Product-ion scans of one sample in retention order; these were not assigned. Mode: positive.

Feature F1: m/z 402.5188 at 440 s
318.208[112];319.231[43];333.113[47];368.242[25];382.241[29];384.215[367];385.266[112];386.231[1000]

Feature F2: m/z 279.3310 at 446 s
157.198[392];171.029[381];179.046[391];195.054[512];207.068[985];216.116[335];220.959[341];251.069[522];259.246[1000];261.129[779]

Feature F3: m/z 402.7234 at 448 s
307.094[811];318.195[119];333.192[142];347.173[112];372.284[143];375.277[130];383.261[174];384.186[1000];385.200[588];386.201[405]

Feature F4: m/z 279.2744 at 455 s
171.133[133];174.053[107];187.022[151];196.147[158];203.098[143];207.096[1000];211.053[115];221.096[256];251.126[117];261.129[210]

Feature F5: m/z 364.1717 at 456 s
131.170[152];158.973[369];307.210[155];332.269[163];340.661[219];344.178[488];345.089[196];346.233[1000];347.047[324];347.327[266]

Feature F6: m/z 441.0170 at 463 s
281.132[168];309.170[179];363.211[129];387.250[221];403.244[250];405.223[509];406.272[150];421.207[855];422.248[303];423.264[1000]

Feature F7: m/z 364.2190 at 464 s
119.080[55];130.038[54];133.094[77];147.140[86];217.132[118];261.193[77];344.215[201];345.206[65];346.261[1000];347.244[321]

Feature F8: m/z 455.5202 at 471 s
265.106[96];281.118[130];283.100[330];301.174[99];419.172[334];420.110[88];436.213[127];437.202[1000];438.221[349];439.209[195]

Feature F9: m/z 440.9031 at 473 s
263.151[172];265.126[208];285.106[236];387.216[412];403.221[338];405.213[495];421.249[1000];422.234[315];423.252[958];424.213[297]

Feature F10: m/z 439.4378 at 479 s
265.137[209];267.131[484];268.139[159];283.142[199];284.145[335];285.156[1000];286.138[141];403.237[116];421.252[300];422.246[99]

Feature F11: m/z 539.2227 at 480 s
380.252[258];479.220[226];493.109[354];503.193[409];507.280[370];519.295[291];520.211[604];521.273[744];522.249[1000];523.229[869]

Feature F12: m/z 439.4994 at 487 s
265.131[145];267.137[829];283.126[377];284.155[418];285.141[1000];286.137[269];403.213[165];421.252[785];422.268[165];423.232[133]

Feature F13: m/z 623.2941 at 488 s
203.011[777];273.032[228];289.172[156];399.248[218];443.189[1000];444.224[136];461.131[137];605.158[345];607.138[137];621.330[128]

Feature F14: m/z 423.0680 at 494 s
265.070[331];267.116[695];295.042[430];351.205[496];369.108[291];387.163[316];403.235[873];404.158[1000];405.215[507];406.163[391]

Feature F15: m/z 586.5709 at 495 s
294.147[155];340.124[103];375.249[63];388.211[91];416.182[61];431.209[1000];432.221[297];437.289[108];540.293[73];568.275[72]

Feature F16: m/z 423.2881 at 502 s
265.158[197];267.133[205];269.210[219];279.128[160];353.173[192];387.245[145];403.222[356];404.262[422];405.234[1000];406.233[224]

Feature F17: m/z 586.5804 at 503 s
294.106[105];340.186[84];363.199[212];389.228[71];431.235[1000];432.274[201];540.302[91];568.232[145];569.203[79];570.306[105]

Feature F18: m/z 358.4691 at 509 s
194.146[52];206.099[145];230.129[57];253.125[61];298.153[174];316.156[86];330.183[393];331.235[131];340.214[1000];341.227[217]

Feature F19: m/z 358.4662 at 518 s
205.075[109];206.034[159];211.075[49];230.094[71];270.133[73];288.128[48];298.153[138];330.204[583];340.182[1000];341.118[74]

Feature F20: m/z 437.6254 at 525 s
281.157[95];282.147[31];283.137[1000];284.153[202];285.106[41];303.057[59];403.291[30];419.225[155];420.237[35];421.269[60]

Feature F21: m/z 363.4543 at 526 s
206.178[38];213.084[53];215.241[67];235.030[39];263.147[1000];264.117[206];330.928[48];344.125[46];345.267[125];346.268[40]

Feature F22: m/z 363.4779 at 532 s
130.033[236];199.128[320];215.066[254];231.161[238];261.071[222];262.970[189];281.053[235];344.177[1000];345.102[256];346.265[341]

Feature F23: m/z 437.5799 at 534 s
173.098[457];265.157[226];283.129[757];341.206[356];346.282[245];358.225[238];393.226[417];418.244[553];419.223[1000];421.235[555]

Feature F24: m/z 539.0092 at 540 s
357.206[118];367.163[110];375.219[60];459.261[74];461.238[78];477.206[128];519.218[166];520.249[79];521.205[1000];522.170[292]

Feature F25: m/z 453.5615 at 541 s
187.104[811];188.064[208];197.050[149];212.086[453];213.109[151];226.111[152];227.115[253];355.238[1000];356.199[233];435.288[132]

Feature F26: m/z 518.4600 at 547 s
184.050[1000];185.027[50];499.317[25];500.279[729];501.283[200]

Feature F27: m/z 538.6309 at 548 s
381.123[195];459.209[235];477.227[204];478.193[133];481.225[255];517.202[145];519.203[1000];520.272[379];521.205[531];522.204[134]

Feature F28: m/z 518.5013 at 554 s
184.051[316];500.281[1000];501.275[284];502.216[35]

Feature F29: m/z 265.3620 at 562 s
121.118[307];125.082[468];135.122[632];139.033[302];145.176[315];152.928[301];167.012[1000];177.084[682];194.118[939];195.053[304]

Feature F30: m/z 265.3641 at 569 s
107.044[438];121.091[642];135.115[898];149.151[349];153.055[512];167.045[1000];177.065[557];191.046[401];194.056[886];195.088[533]

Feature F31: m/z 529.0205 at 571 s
265.135[1000];355.141[194];383.158[209];492.196[214];493.078[313];500.362[300];509.278[810];510.287[457];511.237[521];512.298[808]

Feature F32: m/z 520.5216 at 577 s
184.023[1000];185.023[64];502.291[796];503.252[129];504.217[32]

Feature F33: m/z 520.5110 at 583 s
184.041[1000];415.238[71];431.264[282];432.221[127];459.233[288];460.250[98];461.241[273];462.210[69];502.296[948];503.279[239]

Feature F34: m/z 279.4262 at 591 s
121.115[229];135.096[216];145.094[138];149.107[289];163.122[106];177.099[329];181.036[171];191.092[155];208.082[1000];209.057[206]

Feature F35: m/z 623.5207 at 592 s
192.944[54];263.016[92];299.181[119];348.107[49];349.128[1000];419.163[459];468.090[54];469.151[467];569.205[41];621.337[230]

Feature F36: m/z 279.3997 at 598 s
107.005[197];109.107[219];121.088[170];145.097[188];149.117[239];163.076[212];177.082[417];191.077[196];208.128[1000];209.054[178]

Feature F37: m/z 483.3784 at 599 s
251.141[315];269.132[272];311.170[226];327.135[203];328.164[106];329.123[1000];330.180[169];405.264[223];423.227[116];467.204[127]

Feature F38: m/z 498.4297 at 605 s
236.139[127];480.376[1000];481.308[372];482.390[44]

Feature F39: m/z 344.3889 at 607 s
102.100[448];120.103[914];163.084[103];184.174[166];187.167[150];282.292[234];300.312[1000];301.162[120];320.959[103];325.190[111]

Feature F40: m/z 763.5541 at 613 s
441.162[238];465.218[101];491.115[87];545.200[135];665.239[112];691.199[313];692.187[134];719.273[1000];720.270[470];721.272[98]

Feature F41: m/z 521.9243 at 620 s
184.068[1000];185.049[57];417.295[277];418.251[139];433.274[880];434.254[189];461.232[104];462.302[53];504.329[870];505.371[295]

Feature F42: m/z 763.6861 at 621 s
483.209[262];691.138[267];719.307[992];720.332[587];725.383[244];743.413[797];744.392[1000];745.171[265];745.437[388];761.350[278]

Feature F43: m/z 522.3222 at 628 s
184.075[288];504.331[1000];505.339[286]

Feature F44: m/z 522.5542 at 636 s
184.042[413];185.063[43];243.100[43];301.186[50];423.200[41];424.046[380];503.191[153];504.331[1000];505.250[293];506.238[133]

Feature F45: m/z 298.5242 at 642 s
159.115[287];169.137[45];243.178[205];269.209[703];279.084[1000]

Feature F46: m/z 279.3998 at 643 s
131.093[114];139.037[108];145.036[103];149.061[136];169.055[136];173.058[112];177.052[136];181.007[336];208.093[1000];209.111[247]

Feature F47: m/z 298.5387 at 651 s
101.084[485];133.012[146];161.116[423];199.116[291];243.022[458];253.053[192];255.208[152];279.078[1000];279.228[421];280.116[270]

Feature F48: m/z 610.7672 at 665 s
480.350[296];481.349[121];482.386[98];498.338[1000];499.327[289];500.352[164];591.335[33];593.263[26]

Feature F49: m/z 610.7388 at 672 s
480.384[301];481.339[118];482.397[41];483.384[64];498.363[1000];499.302[222];500.412[65];591.260[64];592.261[51];593.315[64]

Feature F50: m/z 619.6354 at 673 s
499.344[1000];500.335[266];501.337[47];515.337[39];539.326[144];574.294[36];585.329[75];601.247[33];602.313[40];603.301[35]

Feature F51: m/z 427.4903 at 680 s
239.092[110];245.158[140];285.153[270];303.108[191];339.174[149];381.275[120];391.204[175];408.211[119];409.303[1000];410.260[230]

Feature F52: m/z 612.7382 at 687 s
236.114[47];482.387[492];483.360[195];484.447[28];500.382[1000];501.378[279];502.340[23]

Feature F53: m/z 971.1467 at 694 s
772.514[125];773.533[65];829.582[214];830.592[96];843.595[60];857.581[85];885.571[115];942.690[1000];943.621[470];944.612[163]

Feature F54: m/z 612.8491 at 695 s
415.211[26];482.414[296];483.371[136];484.365[22];498.471[23];499.396[37];500.388[1000];501.380[286];502.344[36]

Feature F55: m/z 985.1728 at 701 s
730.510[107];731.495[73];786.532[101];843.583[252];844.645[145];871.580[77];899.638[115];956.701[1000];957.645[511];958.650[149]

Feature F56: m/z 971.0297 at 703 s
716.452[77];772.526[101];773.476[68];829.572[191];830.592[100];857.629[84];885.588[105];940.813[83];942.683[1000];943.647[381]

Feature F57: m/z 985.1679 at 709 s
730.531[87];731.562[86];786.544[154];843.617[276];844.588[168];899.599[155];956.699[1000];957.663[546];958.677[146];966.680[83]

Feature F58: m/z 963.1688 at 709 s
510.318[119];566.404[120];623.402[242];679.452[106];736.514[242];792.570[101];849.582[1000];850.564[98];956.687[68];957.719[52]

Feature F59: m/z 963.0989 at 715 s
510.317[126];566.346[121];623.349[330];624.363[93];679.463[138];736.481[302];737.462[83];792.558[69];849.560[1000];850.502[441]

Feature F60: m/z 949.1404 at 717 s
510.329[140];609.366[165];623.378[306];736.454[184];835.525[1000];836.571[315];849.519[291];850.595[101];920.648[208];921.596[116]

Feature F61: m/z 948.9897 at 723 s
340.268[156];510.324[93];552.377[72];609.398[306];623.369[171];722.462[177];835.544[1000];836.514[283];849.559[72];920.685[270]

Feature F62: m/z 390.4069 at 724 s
128.104[131];130.101[65];217.165[162];296.362[688];297.303[182];330.248[1000];331.285[355];348.282[329];363.404[58];373.284[64]

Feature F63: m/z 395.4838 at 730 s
251.162[235];269.205[344];293.204[410];307.211[188];311.206[1000];312.230[188];325.220[172];375.217[125];377.309[866];378.308[230]

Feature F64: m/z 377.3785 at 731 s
157.099[808];159.106[857];171.107[1000];185.122[308];197.098[418];223.103[224];249.103[426];251.120[584];253.162[472];293.208[293]

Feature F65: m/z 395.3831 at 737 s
251.140[264];269.221[339];271.130[141];293.225[390];307.206[168];311.193[769];325.221[152];353.231[190];377.284[1000];378.275[167]

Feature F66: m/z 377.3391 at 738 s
157.127[458];159.065[615];171.077[915];197.105[328];211.104[311];249.099[525];250.191[385];251.127[1000];253.143[331];293.193[576]

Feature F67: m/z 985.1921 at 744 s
730.534[55];786.537[85];843.632[169];844.601[94];870.592[55];871.601[91];899.618[97];956.706[1000];957.629[502];958.679[152]

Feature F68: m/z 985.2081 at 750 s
730.510[83];786.548[69];843.550[165];844.620[111];870.553[71];871.583[58];899.637[82];956.713[1000];957.639[519];958.667[165]

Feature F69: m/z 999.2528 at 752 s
745.527[52];800.534[68];857.669[161];858.613[105];884.634[80];885.671[73];913.632[73];970.682[1000];971.695[501];972.650[160]

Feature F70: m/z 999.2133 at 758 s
744.605[63];800.546[70];857.619[187];858.571[91];884.632[87];885.642[65];913.632[99];970.706[1000];971.667[518];972.687[155]

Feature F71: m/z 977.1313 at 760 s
354.252[179];510.346[130];580.401[93];623.375[148];637.391[270];750.522[207];863.558[1000];864.526[553];948.738[214];949.649[161]

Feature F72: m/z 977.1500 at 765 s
354.274[206];580.369[111];623.447[102];637.366[224];638.377[105];750.434[191];751.424[104];863.605[1000];864.536[541];948.692[173]

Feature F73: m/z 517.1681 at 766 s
361.192[1000];361.683[426];362.136[765];382.707[745];389.715[284];417.746[415];446.242[306];474.268[270];507.727[527];508.227[336]

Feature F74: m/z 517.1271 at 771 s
361.195[1000];361.692[478];362.222[521];382.721[683];417.786[553];418.732[413];502.748[372];507.742[702];508.258[427];508.824[381]

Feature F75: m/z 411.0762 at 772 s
215.015[348];267.152[90];283.208[52];284.134[105];285.145[132];381.256[1000];382.248[270];383.203[49];391.257[85];393.285[107]

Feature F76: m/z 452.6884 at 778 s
172.188[82];184.124[37];309.117[72];310.349[145];312.354[1000];313.341[174];325.072[58];411.199[71];413.250[46];433.325[42]

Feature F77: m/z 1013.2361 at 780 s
744.552[65];814.618[52];871.633[189];872.610[112];899.659[74];913.680[88];927.661[68];984.711[1000];985.662[489];986.670[224]

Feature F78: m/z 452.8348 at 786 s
295.140[117];309.131[278];312.345[1000];325.108[193];411.162[380];413.228[132];432.395[55];433.225[96];433.947[75];435.235[53]

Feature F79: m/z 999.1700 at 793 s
744.532[87];800.539[74];857.585[152];858.684[77];884.627[95];885.611[46];913.697[70];970.706[1000];971.646[578];972.677[153]

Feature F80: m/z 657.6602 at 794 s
287.021[40];319.167[70];331.077[85];375.168[1000];376.106[119];447.214[56];569.409[112];632.836[56];638.390[36];640.349[62]

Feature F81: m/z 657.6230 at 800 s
375.163[1000];376.217[161];569.413[190];619.433[218];621.324[120];627.331[149];637.395[158];638.357[135];639.307[249];640.327[137]

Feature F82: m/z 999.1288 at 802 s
744.528[71];800.559[87];857.582[171];858.598[78];884.581[59];885.632[72];913.652[71];970.702[1000];971.665[550];972.663[166]

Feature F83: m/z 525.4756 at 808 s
270.280[882];271.299[197];283.269[1000];284.264[154];297.252[116];327.139[119];463.304[272];505.328[152];506.305[120];507.214[161]

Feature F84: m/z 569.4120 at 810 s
287.126[490];371.197[312];483.305[234];484.179[390];523.239[591];525.150[207];549.441[344];550.266[388];551.291[1000];552.345[599]

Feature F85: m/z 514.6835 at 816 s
240.285[244];241.254[45];422.486[1000];423.500[331];424.497[53]

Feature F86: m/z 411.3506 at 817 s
191.073[151];241.121[127];269.188[371];285.145[207];287.102[129];309.242[103];341.236[111];353.253[1000];354.256[277];393.278[344]

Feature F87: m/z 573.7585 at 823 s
276.238[232];336.381[156];349.074[122];527.516[125];535.332[178];538.529[376];553.393[216];554.337[328];556.429[1000];557.417[320]

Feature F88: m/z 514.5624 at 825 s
240.275[197];256.247[789];257.227[197];300.252[138];370.243[309];422.518[1000];477.301[112];495.336[102];496.358[89];497.251[81]

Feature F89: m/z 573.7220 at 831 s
276.242[136];280.266[419];376.362[130];510.487[116];536.357[163];538.540[597];539.472[253];554.449[123];556.498[1000];557.448[583]

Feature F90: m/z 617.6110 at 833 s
307.300[859];308.300[632];335.172[524];409.249[568];507.317[804];597.448[672];598.437[864];599.388[1000];600.255[844];613.305[511]

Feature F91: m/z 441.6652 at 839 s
189.090[241];233.168[245];245.257[206];299.070[216];331.252[235];345.295[611];381.245[685];405.289[328];422.344[413];423.297[1000]

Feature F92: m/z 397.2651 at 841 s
251.102[174];269.159[379];293.229[308];297.213[183];311.163[1000];312.236[285];325.121[177];363.220[256];377.267[876];378.287[419]

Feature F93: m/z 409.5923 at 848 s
267.233[252];283.137[409];284.186[456];285.116[1000];286.138[237];339.176[324];381.227[818];382.292[254];391.290[833];392.368[376]

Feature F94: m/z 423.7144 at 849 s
195.079[538];299.085[602];377.219[535];382.217[1000];400.018[619];400.369[756];400.771[972];401.361[594];405.353[817];407.280[568]

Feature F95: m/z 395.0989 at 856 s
251.124[87];255.098[95];265.166[137];268.124[80];269.116[202];270.163[1000];271.164[327];335.276[69];349.269[123];377.273[104]

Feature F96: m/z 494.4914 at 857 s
270.266[1000];381.293[170];449.268[211];450.146[227];451.138[512];452.201[472];453.187[478];475.287[756];476.344[263];477.402[209]

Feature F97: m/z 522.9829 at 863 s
241.071[37];268.224[51];270.313[974];271.331[141];298.356[1000];488.116[27];489.366[20]

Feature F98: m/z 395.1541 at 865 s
251.107[197];268.115[405];269.140[625];270.120[1000];271.154[292];293.190[269];311.169[242];335.229[180];375.236[341];377.276[876]

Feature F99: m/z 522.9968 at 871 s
255.091[133];270.333[1000];271.287[166];296.261[153];297.115[187];463.275[114];465.304[266];496.283[118];504.360[163];506.206[104]

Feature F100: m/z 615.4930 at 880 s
333.147[205];335.253[165];371.242[138];557.420[1000];558.358[297];595.306[111];596.458[708];597.403[371];598.409[128];613.363[306]

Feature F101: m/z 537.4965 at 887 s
197.133[115];213.113[86];255.143[1000];256.119[146];374.249[123];424.221[36];433.312[162];434.296[35];491.370[157];492.384[49]

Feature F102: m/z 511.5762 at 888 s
197.072[139];213.085[98];255.135[1000];256.132[151];348.210[31];395.332[89];407.291[66];491.349[83];492.336[227];493.425[47]

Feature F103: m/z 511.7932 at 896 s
255.100[1000];256.169[151];283.088[297];327.167[229];377.389[110];424.319[116];442.221[193];477.348[281];493.247[127];494.309[115]

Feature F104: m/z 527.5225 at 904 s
255.117[1000];327.150[299];384.225[239];385.188[182];491.315[622];492.391[219];508.300[929];509.244[302];510.383[245];525.349[324]

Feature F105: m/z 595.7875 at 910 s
213.067[31];255.118[254];271.068[214];272.111[42];313.156[1000];314.197[124]

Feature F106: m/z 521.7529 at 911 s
181.011[35];239.065[600];240.124[103];253.071[49];379.213[28];461.330[1000];462.368[278];463.318[67];481.357[91];502.337[30]

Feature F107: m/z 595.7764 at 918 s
213.144[25];255.137[275];256.162[58];271.126[174];272.044[24];313.152[1000];314.157[131]

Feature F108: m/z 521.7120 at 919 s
197.104[53];239.075[741];240.095[58];241.124[87];264.133[47];461.333[1000];462.372[379];481.228[44];502.341[50];503.225[44]

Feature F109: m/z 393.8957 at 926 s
134.132[105];199.091[61];211.129[97];251.141[97];267.151[263];268.128[1000];269.137[363];309.177[57];323.221[59];335.241[140]

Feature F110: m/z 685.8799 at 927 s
497.240[187];515.355[536];527.238[223];599.309[171];600.334[197];640.310[1000];665.178[377];666.298[326];682.709[323];683.365[192]

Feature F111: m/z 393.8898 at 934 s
134.118[167];211.119[106];251.131[83];267.138[288];268.160[1000];269.157[356];270.165[78];322.243[85];323.187[98];335.230[135]

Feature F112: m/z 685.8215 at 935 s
429.255[1000];520.179[441];538.211[316];611.382[527];616.388[370];640.318[901];641.392[507];666.306[530];667.470[314];668.330[881]

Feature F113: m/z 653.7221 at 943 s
271.117[147];313.160[367];314.121[40];317.164[27];329.120[264];330.211[43];371.227[1000];372.145[140];373.210[27]

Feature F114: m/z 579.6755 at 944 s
237.161[80];239.070[122];297.126[579];461.321[83];467.397[138];478.353[69];519.366[1000];520.398[270];521.364[101];533.285[204]

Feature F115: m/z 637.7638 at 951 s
295.180[130];297.117[124];355.210[528];356.165[84];519.428[209];520.421[97];535.429[49];577.367[1000];578.394[361];579.397[85]

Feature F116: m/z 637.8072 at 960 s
295.171[134];297.198[160];355.184[534];380.156[121];519.378[222];520.385[119];577.378[1000];578.424[432];579.482[91];621.179[69]

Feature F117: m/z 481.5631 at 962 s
239.082[32];283.107[127];325.149[108];326.127[31];355.195[1000];356.171[178];453.370[32];454.134[34];463.244[32];465.029[46]

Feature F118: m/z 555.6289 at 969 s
237.099[34];273.095[23];327.225[20];461.367[172];462.399[49];519.385[1000];520.346[304];521.401[52]

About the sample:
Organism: Fungi
Instrument: amaZon X
Study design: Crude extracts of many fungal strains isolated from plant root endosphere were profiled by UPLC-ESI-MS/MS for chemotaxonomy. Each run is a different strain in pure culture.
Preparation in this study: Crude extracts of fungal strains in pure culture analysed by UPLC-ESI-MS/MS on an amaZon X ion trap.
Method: UPLC-ESI-MS/MS, amaZon X
Material: crude extract of pure fungal culture
Setting: root endosphere isolate
Data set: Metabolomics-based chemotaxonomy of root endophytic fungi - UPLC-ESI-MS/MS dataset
